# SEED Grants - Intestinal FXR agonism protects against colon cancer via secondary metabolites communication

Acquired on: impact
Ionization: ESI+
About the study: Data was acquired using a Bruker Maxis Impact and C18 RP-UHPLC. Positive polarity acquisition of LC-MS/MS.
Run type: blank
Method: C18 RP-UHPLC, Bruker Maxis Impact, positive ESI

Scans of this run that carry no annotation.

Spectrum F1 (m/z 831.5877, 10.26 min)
{"Mz": [117.0918,175.1360,233.1759,447.3000,448.2957,491.3293,505.3416,563.3922,607.4079,621.4245,651.4438,665.4520,679.4687,709.4721,723.4951,737.5167,767.5168,781.5435], "I": [0.49,0.47,0.49,0.59,0.43,0.52,1.00,0.53,0.68,0.58,0.47,0.77,0.91,0.45,0.89,0.48,0.44,0.52]}

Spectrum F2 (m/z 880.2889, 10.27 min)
{"Mz": [117.0934,161.1163,175.1371,291.2199,389.2600,433.2807,491.3273,535.3484,549.3643,563.3796,593.3936,651.4446,665.4587,723.4926,753.4997,767.5195,768.5224,869.5930], "I": [1.00,0.86,0.94,0.68,0.97,0.68,0.97,0.94,0.92,0.80,0.88,0.93,0.97,1.00,0.99,0.97,0.73,0.72]}

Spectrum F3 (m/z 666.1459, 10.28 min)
{"Mz": [117.0934,175.1358,186.1269,233.1779,313.2029,331.2129,371.2462,380.2518,389.2565,409.2738,438.2961,447.2999,467.3154,496.3374,505.3425,525.3574,563.3857,621.4276], "I": [0.42,0.41,0.30,0.31,0.31,0.26,0.27,0.31,0.84,0.36,0.51,1.00,0.44,0.34,0.72,0.33,0.65,0.67]}

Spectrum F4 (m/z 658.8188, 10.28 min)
{"Mz": [115.0771,117.0932,157.1220,175.1343,233.1793,313.2032,331.2184,387.2444,389.2570,390.2506,438.2918,447.2997,467.3141,496.3356,505.3427,563.3832,564.3882,621.4255], "I": [0.21,0.44,0.25,0.53,0.38,0.25,0.30,0.21,0.71,0.22,0.25,1.00,0.23,0.23,0.55,0.53,0.22,0.54]}

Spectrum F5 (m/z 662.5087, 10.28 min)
{"Mz": [117.0941,175.1357,233.1790,313.2043,331.2141,371.2489,380.2517,389.2564,409.2704,438.2934,447.2987,448.3050,467.3183,505.3429,563.3842,564.3903,621.4293,622.4315], "I": [0.48,0.60,0.36,0.24,0.27,0.24,0.25,0.85,0.38,0.26,1.00,0.27,0.28,0.84,0.77,0.25,0.69,0.22]}

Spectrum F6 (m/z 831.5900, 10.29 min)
{"Mz": [233.1814,433.2845,447.2988,491.3219,505.3455,549.3754,563.3853,593.4007,607.4268,621.4240,651.4431,665.4562,679.4683,709.4850,723.4905,737.5134,781.5466,825.5657], "I": [0.49,0.58,0.65,0.47,0.79,0.55,0.66,0.53,0.44,0.67,0.68,0.82,0.72,0.73,1.00,0.72,0.85,0.55]}

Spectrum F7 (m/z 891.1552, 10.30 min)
{"Mz": [99.0842,115.0767,117.0946,157.1246,158.1299,175.1376,206.1407,215.1674,231.1635,233.1773,264.1856,291.2268,331.2550,371.2464,372.2434,429.2921,487.3313,867.6129], "I": [0.08,0.16,0.17,1.00,0.07,0.13,0.06,0.24,0.06,0.20,0.06,0.06,0.06,0.15,0.06,0.12,0.08,0.06]}

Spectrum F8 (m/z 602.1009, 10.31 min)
{"Mz": [115.0816,157.1263,215.1707,313.2083,371.2545,420.2872,429.2857,447.2988,449.3031,487.3298,527.3514], "I": [0.19,1.00,0.36,0.39,0.21,0.20,0.28,0.24,0.21,0.61,0.20]}

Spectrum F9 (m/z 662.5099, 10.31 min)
{"Mz": [117.0938,175.1351,233.1776,313.2035,331.2143,351.2311,371.2480,389.2594,438.2959,447.3008,448.3065,467.3154,496.3366,505.3442,525.3605,563.3862,621.4286,622.4345], "I": [0.52,0.41,0.35,0.29,0.32,0.24,0.25,0.67,0.34,1.00,0.22,0.24,0.33,0.75,0.23,0.62,0.65,0.24]}

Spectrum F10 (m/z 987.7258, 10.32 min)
{"Mz": [117.0937,175.1372,233.1806,291.2236,313.2029,389.2550,447.2923,505.3341,564.3877,621.4372,679.4790,737.5153,795.5497,853.5992,911.6414,930.3199,969.6841,987.7316], "I": [1.00,0.81,0.84,0.33,0.51,0.35,0.62,0.61,0.37,0.62,0.99,0.56,0.92,0.49,0.41,0.36,0.54,0.50]}

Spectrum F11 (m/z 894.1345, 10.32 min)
{"Mz": [115.0781,157.1254,158.1301,206.1431,215.1676,233.1777,273.2107,353.2322,371.2450,411.2895,429.2921,430.2917,487.3369,545.3724,603.4308,891.6487,892.1503,894.1365], "I": [0.03,0.22,0.03,0.02,0.07,0.04,0.02,0.02,0.08,0.03,0.04,0.02,0.02,0.03,0.02,0.03,0.02,1.00]}

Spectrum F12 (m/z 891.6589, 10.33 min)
{"Mz": [99.0829,115.0788,117.0946,157.1258,158.1305,177.1225,206.1427,215.1677,216.1694,233.1796,235.1647,273.2105,291.2186,295.1901,353.2346,371.2485,429.2895,487.3343], "I": [0.08,0.08,0.07,1.00,0.17,0.09,0.13,0.37,0.07,0.22,0.07,0.07,0.08,0.09,0.07,0.18,0.14,0.10]}

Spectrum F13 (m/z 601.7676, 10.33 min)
{"Mz": [117.0946,157.1249,215.1685,233.1758,255.1649,295.1953,296.1912,353.2333,371.2451,429.2939,430.2881,487.3321,599.7618], "I": [0.29,1.00,0.43,0.25,0.27,0.46,0.19,0.33,0.55,0.35,0.23,0.52,0.32]}

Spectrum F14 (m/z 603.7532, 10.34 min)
{"Mz": [115.0781,157.1250,175.1368,215.1693,255.1609,313.2027,353.2305,371.2469,372.2471,411.2762,429.2908,430.2884,487.3329,545.3717,603.7559], "I": [0.05,0.12,0.03,0.05,0.03,0.03,0.06,0.04,0.03,0.03,0.04,0.05,0.04,0.03,1.00]}

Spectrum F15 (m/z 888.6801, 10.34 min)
{"Mz": [99.0829,115.0786,117.0935,157.1262,158.1307,175.1349,206.1428,215.1674,233.1768,273.2102,331.2570,353.2409,371.2514,429.2899,487.3299,832.9165,833.2426,886.6113], "I": [0.11,0.16,0.20,1.00,0.07,0.10,0.10,0.46,0.20,0.16,0.08,0.09,0.14,0.09,0.08,0.06,0.08,0.07]}

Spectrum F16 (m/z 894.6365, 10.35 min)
{"Mz": [99.0854,115.0789,157.1254,175.1347,177.1207,206.1433,215.1703,233.1782,273.2081,295.1947,353.2443,371.2472,411.2825,429.2898,487.3286,709.4824,891.6713,894.6384], "I": [0.04,0.03,0.23,0.03,0.03,0.04,0.11,0.05,0.04,0.04,0.03,0.06,0.03,0.04,0.04,0.03,0.03,1.00]}

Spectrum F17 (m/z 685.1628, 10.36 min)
{"Mz": [115.0778,117.0926,175.1370,186.1271,233.1801,313.2059,331.2183,387.2443,389.2600,409.2766,445.2856,447.3046,487.3366,503.3286,505.3448,563.3874,621.4305,679.4835], "I": [1.00,0.41,0.62,0.26,0.47,0.31,0.34,0.57,0.62,0.27,0.47,0.55,0.30,0.33,0.51,0.71,0.60,0.51]}

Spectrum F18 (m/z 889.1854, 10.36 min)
{"Mz": [115.0806,117.0952,157.1256,158.1289,175.1378,206.1431,215.1687,216.1730,233.1784,235.1678,273.2116,295.1979,353.2378,371.2470,429.2956,469.3198,487.3317,887.6248], "I": [0.13,0.15,1.00,0.16,0.14,0.16,0.41,0.09,0.23,0.09,0.17,0.09,0.12,0.12,0.17,0.11,0.14,0.08]}

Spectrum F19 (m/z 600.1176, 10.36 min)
{"Mz": [117.0946,157.1253,158.1297,175.1363,215.1706,233.1761,353.2345,371.2484,429.2933,469.3248,487.3372,505.3400], "I": [0.20,1.00,0.15,0.24,0.23,0.22,0.22,0.36,0.55,0.24,0.29,0.14]}

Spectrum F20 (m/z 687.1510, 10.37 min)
{"Mz": [115.0764,117.0936,175.1360,233.1821,313.2054,371.2465,380.2520,389.2581,438.2986,447.3021,467.3189,505.3481,563.3879,583.4001,621.4326,679.4768,680.4761,687.1499], "I": [0.07,0.09,0.06,0.05,0.07,0.06,0.05,0.08,0.07,0.14,0.09,0.09,0.10,0.05,0.09,0.12,0.05,1.00]}

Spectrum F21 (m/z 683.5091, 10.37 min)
{"Mz": [115.0767,117.0936,175.1364,186.1279,233.1793,331.2153,387.2398,389.2588,429.2898,445.2866,447.3008,448.3036,467.3204,505.3434,563.3860,621.4318,679.4711,681.7131], "I": [0.59,0.94,0.96,0.33,1.00,0.33,0.34,0.82,0.40,0.70,0.85,0.33,0.44,0.87,0.68,0.66,0.80,0.44]}

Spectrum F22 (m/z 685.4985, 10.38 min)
{"Mz": [115.0780,117.0937,175.1369,233.1793,313.2072,371.2472,380.2551,387.2472,389.2601,409.2763,438.2967,447.3045,467.3181,505.3435,563.3892,621.4327,679.4759,680.4804], "I": [0.62,0.37,0.67,0.34,0.38,0.31,0.31,0.36,1.00,0.35,0.37,0.75,0.41,0.71,0.64,0.61,0.71,0.37]}

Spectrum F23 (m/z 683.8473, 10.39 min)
{"Mz": [115.0783,117.0934,175.1367,233.1811,313.2056,331.2130,380.2513,387.2456,389.2607,445.2859,447.3038,467.3212,496.3419,505.3446,525.3637,563.3885,621.4302,679.4736], "I": [0.50,0.93,0.86,0.75,0.49,0.34,0.35,0.36,1.00,0.41,1.00,0.41,0.42,0.98,0.43,0.70,0.69,0.81]}

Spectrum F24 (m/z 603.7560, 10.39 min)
{"Mz": [97.0740,116.0866,157.1274,215.1718,284.8177,295.1973,331.2184,371.2499,411.2738,429.2924,430.2937,447.3017,487.3307,563.3979,603.7559], "I": [0.03,0.03,0.08,0.05,0.03,0.07,0.04,0.08,0.03,0.06,0.04,0.05,0.07,0.04,1.00]}

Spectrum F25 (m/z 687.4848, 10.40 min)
{"Mz": [117.0929,175.1358,233.1812,313.2052,331.2166,371.2461,389.2612,409.2768,438.2958,447.3024,467.3164,496.3422,505.3470,525.3601,563.3898,621.4320,679.4758,687.4832], "I": [0.12,0.12,0.09,0.08,0.08,0.08,0.15,0.12,0.12,0.20,0.10,0.08,0.15,0.10,0.13,0.11,0.14,1.00]}

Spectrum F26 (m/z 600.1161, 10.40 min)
{"Mz": [157.1293,193.1765,233.1786,255.1568,371.2474,391.7718,400.7754,411.2850,429.2921,467.2643,469.3299,487.3347,546.3850,563.3928,574.3971], "I": [0.86,0.23,0.29,0.31,1.00,0.23,0.24,0.36,0.49,0.22,0.33,0.51,0.22,0.33,0.35]}

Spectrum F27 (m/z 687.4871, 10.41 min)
{"Mz": [117.0943,175.1375,313.2081,371.2490,380.2577,389.2621,409.2771,438.2981,438.8011,447.3036,467.3208,496.3431,505.3468,525.3632,563.3887,621.4362,679.4775,687.4874], "I": [0.08,0.09,0.09,0.09,0.10,0.18,0.12,0.14,0.07,0.16,0.11,0.10,0.11,0.08,0.12,0.13,0.16,1.00]}

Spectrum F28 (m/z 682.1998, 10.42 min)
{"Mz": [115.0788,117.0942,175.1371,233.1801,313.2068,331.2187,380.2544,389.2618,409.2783,438.2970,447.3051,467.3184,505.3469,563.3920,621.4347,622.4367,679.4771,680.4808], "I": [0.33,0.68,0.51,0.56,0.34,0.32,0.26,0.80,0.31,0.37,1.00,0.27,0.69,0.66,0.59,0.31,0.64,0.25]}

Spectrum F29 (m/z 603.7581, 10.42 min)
{"Mz": [116.0823,127.0589,134.0198,139.0728,157.1288,158.1284,176.0352,176.0692,203.0325,216.9338,325.8224,332.2307,353.2428,429.2928,506.3617,544.8840,585.4391,603.7570], "I": [0.06,0.05,0.06,0.05,0.09,0.05,0.05,0.08,0.05,0.05,0.05,0.05,0.06,0.11,0.05,0.07,0.05,1.00]}

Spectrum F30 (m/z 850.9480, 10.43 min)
{"Mz": [175.1370,389.2732,433.2884,447.3049,505.3441,549.3752,563.3896,607.4152,621.4343,665.4566,679.4780,709.4861,723.5026,724.5080,737.5209,781.5490,825.5766,839.5963], "I": [0.64,0.40,0.51,0.59,0.73,1.00,0.76,0.48,0.63,0.70,0.59,0.53,0.82,0.40,0.48,0.60,0.38,0.39]}
